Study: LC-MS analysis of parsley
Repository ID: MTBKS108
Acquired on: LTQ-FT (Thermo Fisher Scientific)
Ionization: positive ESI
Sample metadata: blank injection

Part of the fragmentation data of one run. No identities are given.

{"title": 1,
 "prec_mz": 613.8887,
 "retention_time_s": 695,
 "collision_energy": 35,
 "mz_values": [222.0634,357.9091,557.1384,565.8917,568.1201,576.7515,585.7349,596.0117,597.0469],
 "intensity_values": [16,26,22,34,48,39,100,32,47]}

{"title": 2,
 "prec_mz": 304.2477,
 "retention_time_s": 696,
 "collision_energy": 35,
 "mz_values": [198.9529,214.2690,245.0938,258.9912,262.7662,263.7226,280.7305,286.2044,286.8706],
 "intensity_values": [14,5,10,7,35,16,5,48,100]}

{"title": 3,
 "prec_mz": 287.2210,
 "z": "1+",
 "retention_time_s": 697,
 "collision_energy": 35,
 "mz_values": [125.0656,146.9112,149.0428,161.0525,174.9839,187.0645,189.1856,199.0690,203.1204,204.9284,223.1546,224.9207,227.0939,241.2541,242.1083,245.8987,246.8651,259.2104,267.2836,269.1049,269.8973,270.8883],
 "intensity_values": [27,10,20,31,28,11,20,44,6,7,35,63,11,15,6,68,15,10,10,100,13,14]}

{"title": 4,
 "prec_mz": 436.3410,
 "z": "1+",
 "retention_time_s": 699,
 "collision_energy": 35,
 "mz_values": [148.9204,278.8767,390.3401,391.0092,418.4131],
 "intensity_values": [2,3,15,100,2]}

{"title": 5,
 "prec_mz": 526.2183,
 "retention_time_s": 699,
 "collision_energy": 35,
 "mz_values": [249.1495,258.9412,405.3547,434.8636,455.9816,463.8954,467.0432,480.1412,482.7745,487.9155,507.1427,508.7295,510.7569,513.1873],
 "intensity_values": [32,19,23,18,18,28,16,23,12,62,16,100,73,10]}

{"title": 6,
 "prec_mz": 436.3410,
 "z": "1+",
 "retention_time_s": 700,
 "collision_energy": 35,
 "mz_values": [148.9619,260.8390,324.9965,391.2217,392.0796,395.8241,418.8554],
 "intensity_values": [5,2,3,35,100,5,3]}

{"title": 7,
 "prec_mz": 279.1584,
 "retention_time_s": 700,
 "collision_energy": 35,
 "mz_values": [148.9978,166.8126,204.8301,221.1219,232.7761,235.1039,237.2452,237.9977,261.0771],
 "intensity_values": [21,10,100,8,4,2,4,13,16]}

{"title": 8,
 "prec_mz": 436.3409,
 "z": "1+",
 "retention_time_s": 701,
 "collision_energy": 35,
 "mz_values": [148.9791,390.3347,391.0205],
 "intensity_values": [3,6,100]}

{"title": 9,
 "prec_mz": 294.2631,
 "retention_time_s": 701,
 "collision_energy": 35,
 "mz_values": [249.0367,275.9226],
 "intensity_values": [100,4]}

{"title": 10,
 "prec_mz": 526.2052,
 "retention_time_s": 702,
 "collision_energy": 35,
 "mz_values": [428.0002,447.0485,477.8241,479.9182,481.2055,484.6724,502.2562,507.1909,508.1307,512.0231],
 "intensity_values": [41,98,33,79,57,36,21,100,43,34]}

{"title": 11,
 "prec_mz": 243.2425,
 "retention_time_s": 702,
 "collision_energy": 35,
 "mz_values": [116.9089,152.9821,171.1646,183.0353,194.9463,197.0383,198.1166,198.7883,200.9826,201.9399,207.1319,225.1958],
 "intensity_values": [2,4,5,3,2,8,100,2,12,15,17,66]}

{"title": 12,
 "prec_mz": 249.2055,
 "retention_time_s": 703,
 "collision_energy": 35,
 "mz_values": [100.8699,114.8809,132.8215,173.1100,174.9155,191.0396,193.2168,202.9621,230.9470],
 "intensity_values": [5,34,2,100,9,2,3,2,14]}

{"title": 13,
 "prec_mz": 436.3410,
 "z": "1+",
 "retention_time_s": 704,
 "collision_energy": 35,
 "mz_values": [149.0254,278.7786,390.3521,391.0675,417.7162],
 "intensity_values": [3,3,10,100,2]}

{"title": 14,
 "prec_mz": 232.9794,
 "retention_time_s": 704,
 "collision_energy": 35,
 "mz_values": [177.0104,186.9944,188.8797,194.9314,197.2064,205.1658,209.7761,215.1062,217.9571],
 "intensity_values": [23,6,7,15,3,3,85,15,100]}

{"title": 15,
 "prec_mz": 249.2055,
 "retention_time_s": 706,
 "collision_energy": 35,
 "mz_values": [100.9858,116.9278,132.9858,134.9852,173.1060,174.9383,193.0556,203.1438,204.9087,231.0344],
 "intensity_values": [7,15,2,2,100,8,4,3,3,10]}

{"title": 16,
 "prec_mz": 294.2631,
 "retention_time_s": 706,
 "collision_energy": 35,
 "mz_values": [173.0467,248.9893,252.8495,275.8302],
 "intensity_values": [2,100,5,5]}

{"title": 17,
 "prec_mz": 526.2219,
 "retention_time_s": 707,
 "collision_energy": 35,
 "mz_values": [437.9765,481.2001,485.0224,497.8828,502.2402,508.3021,510.9651],
 "intensity_values": [49,20,59,35,100,41,36]}

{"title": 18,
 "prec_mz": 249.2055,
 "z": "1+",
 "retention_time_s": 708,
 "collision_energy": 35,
 "mz_values": [100.8777,114.8610,117.0374,133.0352,172.9824,174.0458,174.8795,202.9901,220.9693,231.1345],
 "intensity_values": [6,32,10,3,100,2,8,3,2,10]}

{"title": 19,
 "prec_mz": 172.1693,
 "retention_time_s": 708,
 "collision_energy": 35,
 "mz_values": [87.9521,88.9869,89.9397,115.9474,121.0144,125.9310,130.9961,148.9318,153.9427,155.0461],
 "intensity_values": [10,13,16,26,5,9,100,3,17,11]}

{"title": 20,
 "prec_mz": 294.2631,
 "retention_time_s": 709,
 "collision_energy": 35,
 "mz_values": [173.0247,248.9917,253.0058,276.0508],
 "intensity_values": [3,100,3,4]}

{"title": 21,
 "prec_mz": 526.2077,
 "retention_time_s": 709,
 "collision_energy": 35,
 "mz_values": [394.1605,414.1100,434.5269,446.9330,484.2322,485.2245,486.1954,490.4128,506.7763,508.6055,510.2534],
 "intensity_values": [75,53,100,32,25,53,86,60,13,40,21]}

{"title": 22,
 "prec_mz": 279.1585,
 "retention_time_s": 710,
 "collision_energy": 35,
 "mz_values": [135.0453,148.9361,167.0766,174.0303,190.9655,201.0575,204.2544,204.9460,209.2056,221.1993,223.0432,232.9558,237.7380,243.1605,251.1379,261.0204],
 "intensity_values": [3,35,12,2,2,3,12,100,3,2,3,4,18,8,4,19]}

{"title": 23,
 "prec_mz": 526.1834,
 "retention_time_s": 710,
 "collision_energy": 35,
 "mz_values": [455.1439,456.6827,467.3517,479.8472,497.5826,507.7654],
 "intensity_values": [74,81,52,100,75,83]}

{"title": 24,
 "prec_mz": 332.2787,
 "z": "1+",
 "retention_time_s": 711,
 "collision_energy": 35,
 "mz_values": [129.0090,141.1495,175.0607,218.8055,245.0553,251.2105,253.2449,254.1065,254.8375,260.0250,269.2471,269.9647,285.7838,286.8904,287.7887,291.0155,291.7714,296.0015,296.6924,306.7622,313.9077,315.3794],
 "intensity_values": [13,14,9,8,6,5,7,7,14,7,6,7,8,11,9,29,25,10,9,5,100,11]}

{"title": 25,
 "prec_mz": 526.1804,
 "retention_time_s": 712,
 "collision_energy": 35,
 "mz_values": [373.7813,466.0893,480.7286,483.9800,485.0543,507.7589,508.6096],
 "intensity_values": [24,84,53,43,100,48,42]}

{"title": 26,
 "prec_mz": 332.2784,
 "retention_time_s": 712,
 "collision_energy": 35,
 "mz_values": [126.9398,177.0478,239.1524,255.2299,255.8953,256.8243,258.8766,269.2274,272.9260,285.3245,285.9822,287.0820,289.1275,290.9548,297.0950,313.9554,314.9824,317.0033,327.3520],
 "intensity_values": [3,2,3,5,7,3,3,6,28,4,11,8,7,27,8,100,10,4,5]}

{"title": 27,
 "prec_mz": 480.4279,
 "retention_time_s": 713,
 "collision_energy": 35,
 "mz_values": [335.8380,383.7623,398.9745,420.4248,421.2589,433.4493,434.6898,436.4258,461.9792,463.1819],
 "intensity_values": [22,10,19,7,11,12,21,19,100,16]}

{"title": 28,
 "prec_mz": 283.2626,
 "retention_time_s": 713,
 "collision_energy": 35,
 "mz_values": [92.9912,95.0095,96.9491,108.9381,111.0726,121.0863,122.9414,134.9668,138.9735,149.0504,151.0464,154.8649,163.0955,165.0556,177.0639,191.1980,241.0793,241.8875,247.2735,265.1724,267.0070,267.9138],
 "intensity_values": [5,13,10,14,5,11,6,20,3,14,4,3,7,5,3,5,6,5,50,100,19,5]}

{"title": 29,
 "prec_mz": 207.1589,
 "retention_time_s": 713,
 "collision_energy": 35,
 "mz_values": [88.9429,117.9859,132.9974,145.0209,151.0431,161.0200,165.9371,186.1304,189.0549],
 "intensity_values": [23,4,53,33,100,3,2,4,11]}

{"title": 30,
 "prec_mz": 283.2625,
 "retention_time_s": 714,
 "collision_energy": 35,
 "mz_values": [80.9842,83.0249,94.9853,97.0242,107.0367,108.8708,121.0316,122.9364,129.0618,135.0768,136.8795,149.0785,151.1501,163.1609,169.1533,185.0311,237.0055,241.1523,247.1843,265.1673,265.9991,267.0644],
 "intensity_values": [4,4,12,4,4,12,9,3,3,15,6,12,5,5,4,4,4,4,37,100,3,11]}

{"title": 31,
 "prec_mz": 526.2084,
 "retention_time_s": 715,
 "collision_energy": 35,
 "mz_values": [373.7849,422.2695,435.0305,437.0390,479.9479,484.4774,507.8362,508.6537],
 "intensity_values": [39,100,74,61,33,93,32,97]}

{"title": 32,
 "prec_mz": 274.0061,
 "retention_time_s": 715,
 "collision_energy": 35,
 "mz_values": [80.9783,104.9815,148.8287,160.9979,163.0921,165.1161,177.2220,190.0985,201.1075,201.7635,203.0629,205.2010,211.8045,215.1073,218.0027,230.1505,232.8884,234.1494,246.9467,256.0887,257.1797,258.9733],
 "intensity_values": [29,35,36,25,28,12,30,12,10,15,23,11,10,11,28,17,100,15,10,61,19,11]}

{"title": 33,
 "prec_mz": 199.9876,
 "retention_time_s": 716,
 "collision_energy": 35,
 "mz_values": [97.9666,122.0834,158.8764,181.1467,182.0833,183.0404],
 "intensity_values": [2,2,100,2,4,5]}

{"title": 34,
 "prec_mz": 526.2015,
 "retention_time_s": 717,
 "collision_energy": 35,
 "mz_values": [450.9463,466.9112,478.9169,483.8932,484.9010],
 "intensity_values": [81,100,50,59,30]}

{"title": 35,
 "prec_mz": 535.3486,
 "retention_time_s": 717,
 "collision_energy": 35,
 "mz_values": [248.9492,264.9694,266.9898,281.0664,454.7723,493.7654,516.7488,519.3619],
 "intensity_values": [3,6,23,53,4,2,4,100]}

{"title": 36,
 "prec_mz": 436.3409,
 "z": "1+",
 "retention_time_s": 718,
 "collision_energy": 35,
 "mz_values": [212.1403,380.9557,390.7968,391.9705,395.8680,418.9232],
 "intensity_values": [3,4,10,100,5,7]}

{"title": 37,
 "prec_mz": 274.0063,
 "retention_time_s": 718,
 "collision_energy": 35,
 "mz_values": [96.0827,153.0475,159.2051,163.1093,165.1474,174.0844,175.0569,177.0383,191.8424,211.0604,213.0658,214.9395,217.1808,218.2441,226.9402,230.0211,232.9600,253.1306,255.0575,256.0471,257.0754,259.0302],
 "intensity_values": [28,32,13,95,12,17,15,11,36,19,48,35,29,10,28,36,81,14,57,100,20,35]}

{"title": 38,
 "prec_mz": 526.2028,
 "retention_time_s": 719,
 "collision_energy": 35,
 "mz_values": [397.9553,398.9254,411.4753,421.6699,436.2458,457.9962,479.7837,481.9145,485.0473,497.6535,506.5033,507.2036,508.7263,510.6167],
 "intensity_values": [50,24,63,58,100,65,71,53,19,25,28,57,42,34]}

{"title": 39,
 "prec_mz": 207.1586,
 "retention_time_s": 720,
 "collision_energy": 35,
 "mz_values": [88.9460,107.0185,119.0588,133.0811,145.0536,151.1129,165.0513,189.0999],
 "intensity_values": [25,3,2,47,38,100,2,8]}

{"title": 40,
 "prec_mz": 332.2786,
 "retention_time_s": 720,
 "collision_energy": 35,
 "mz_values": [113.0805,125.0672,146.0997,198.2226,234.9487,240.9011,255.1427,256.2511,268.9843,272.7111,285.8444,287.1491,290.9692,297.0869,304.0815,313.8845,315.0762],
 "intensity_values": [5,11,4,5,4,6,4,17,9,24,5,31,45,11,4,100,7]}

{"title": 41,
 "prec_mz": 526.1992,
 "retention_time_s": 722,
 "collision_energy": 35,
 "mz_values": [283.8931,302.2347,413.8314,450.2054,466.2234,471.9157,490.6984,507.6846],
 "intensity_values": [40,28,100,38,57,68,45,61]}

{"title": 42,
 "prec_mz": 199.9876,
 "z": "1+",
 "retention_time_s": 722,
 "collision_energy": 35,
 "mz_values": [97.0993,98.0217,158.8675,181.0673,182.1624,183.1150],
 "intensity_values": [3,3,100,3,4,6]}

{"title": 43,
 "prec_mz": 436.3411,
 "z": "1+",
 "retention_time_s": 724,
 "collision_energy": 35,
 "mz_values": [233.2970,280.0816,391.3777,392.1617,418.7731],
 "intensity_values": [2,5,40,100,4]}

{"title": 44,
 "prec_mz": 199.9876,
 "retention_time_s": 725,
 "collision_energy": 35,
 "mz_values": [96.9695,111.0487,112.0419,158.8413,181.0270,182.0187,183.0243],
 "intensity_values": [2,3,3,100,3,7,5]}

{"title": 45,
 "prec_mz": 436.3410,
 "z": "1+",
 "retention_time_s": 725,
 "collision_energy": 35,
 "mz_values": [149.0930,278.9528,391.1388],
 "intensity_values": [3,3,100]}

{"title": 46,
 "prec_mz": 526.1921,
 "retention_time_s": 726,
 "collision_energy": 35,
 "mz_values": [240.1507,466.9191,473.1818,484.6998,506.2377,507.5259,509.3720],
 "intensity_values": [44,68,44,72,60,100,46]}

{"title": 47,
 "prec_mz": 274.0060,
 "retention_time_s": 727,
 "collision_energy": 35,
 "mz_values": [118.9831,150.1141,161.0705,163.9906,174.0696,177.1459,188.9973,191.1733,196.0719,199.1324,201.1814,201.8238,203.0611,204.1042,211.0308,230.0740,230.9465,233.1336,245.8675,255.3167,256.0449,257.0027],
 "intensity_values": [26,12,25,12,16,18,36,23,20,13,37,15,32,23,19,14,12,59,34,52,100,76]}

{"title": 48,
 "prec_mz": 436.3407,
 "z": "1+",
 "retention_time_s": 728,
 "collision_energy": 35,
 "mz_values": [390.9132],
 "intensity_values": [100]}

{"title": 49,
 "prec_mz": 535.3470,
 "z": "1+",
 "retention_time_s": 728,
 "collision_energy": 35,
 "mz_values": [266.9555,281.1103,298.8380,519.2371,520.4520],
 "intensity_values": [16,33,3,100,4]}

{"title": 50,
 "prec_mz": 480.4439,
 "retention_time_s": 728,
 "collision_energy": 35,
 "mz_values": [318.1208,382.8680,417.4882,420.8133,434.0466,438.7266,443.9433,463.9956],
 "intensity_values": [40,23,43,51,36,38,21,100]}

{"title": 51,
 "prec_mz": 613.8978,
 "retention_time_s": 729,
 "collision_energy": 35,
 "mz_values": [224.0782,268.2961,358.8994,518.2632,534.2297,575.8894,577.6893,578.4124,595.3313,596.7849],
 "intensity_values": [13,100,51,28,92,69,52,33,33,34]}

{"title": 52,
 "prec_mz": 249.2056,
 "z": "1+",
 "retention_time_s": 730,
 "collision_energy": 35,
 "mz_values": [100.9932,114.9066,116.8789,173.0392,174.9606,193.0600,231.1104],
 "intensity_values": [7,32,10,100,8,3,10]}

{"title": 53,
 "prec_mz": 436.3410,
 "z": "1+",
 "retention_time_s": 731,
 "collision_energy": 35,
 "mz_values": [279.0490,338.1876,391.1281,400.0271,418.3068],
 "intensity_values": [3,2,100,2,3]}

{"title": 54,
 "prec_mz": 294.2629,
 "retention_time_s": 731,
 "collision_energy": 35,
 "mz_values": [249.0040,252.8977,275.9903],
 "intensity_values": [100,3,3]}

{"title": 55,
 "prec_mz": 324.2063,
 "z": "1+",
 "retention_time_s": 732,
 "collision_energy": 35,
 "mz_values": [212.1191,268.1237,279.0095],
 "intensity_values": [3,100,2]}

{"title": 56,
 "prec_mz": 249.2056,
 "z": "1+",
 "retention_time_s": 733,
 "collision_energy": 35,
 "mz_values": [100.8683,114.8923,116.9655,132.9204,173.0326,174.9763,192.9580,202.9375,230.9802],
 "intensity_values": [7,26,13,3,100,7,2,2,11]}

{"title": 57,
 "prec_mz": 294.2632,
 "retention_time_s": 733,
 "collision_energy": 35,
 "mz_values": [249.0287,252.9523,275.9442],
 "intensity_values": [100,3,2]}

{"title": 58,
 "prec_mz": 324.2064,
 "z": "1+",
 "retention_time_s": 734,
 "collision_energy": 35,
 "mz_values": [212.1645,268.1721,278.9639],
 "intensity_values": [4,100,2]}

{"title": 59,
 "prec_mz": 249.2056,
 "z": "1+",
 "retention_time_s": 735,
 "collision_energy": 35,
 "mz_values": [100.9357,114.8932,116.9314,172.9651,174.9540,193.1188,202.8607,207.8337,231.0036],
 "intensity_values": [6,35,14,100,5,2,2,2,12]}

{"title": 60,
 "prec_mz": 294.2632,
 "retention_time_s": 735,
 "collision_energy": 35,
 "mz_values": [249.0572,252.9247,253.9390,276.0562],
 "intensity_values": [100,8,4,3]}

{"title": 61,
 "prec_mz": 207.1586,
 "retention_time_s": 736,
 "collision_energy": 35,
 "mz_values": [88.9868,107.0073,119.0278,123.1073,132.9834,145.0386,151.0621,165.9857,189.1729,190.9577],
 "intensity_values": [20,2,2,3,55,27,100,3,10,5]}

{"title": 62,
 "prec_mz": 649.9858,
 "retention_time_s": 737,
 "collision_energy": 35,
 "mz_values": [541.7017],
 "intensity_values": [100]}

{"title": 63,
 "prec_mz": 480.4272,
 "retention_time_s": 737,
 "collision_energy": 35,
 "mz_values": [281.3308,321.2001,336.1123,383.2304,392.4414,405.8823,438.5021,439.6731,452.9483,462.2347,462.8454],
 "intensity_values": [61,25,41,55,22,44,50,42,41,100,59]}
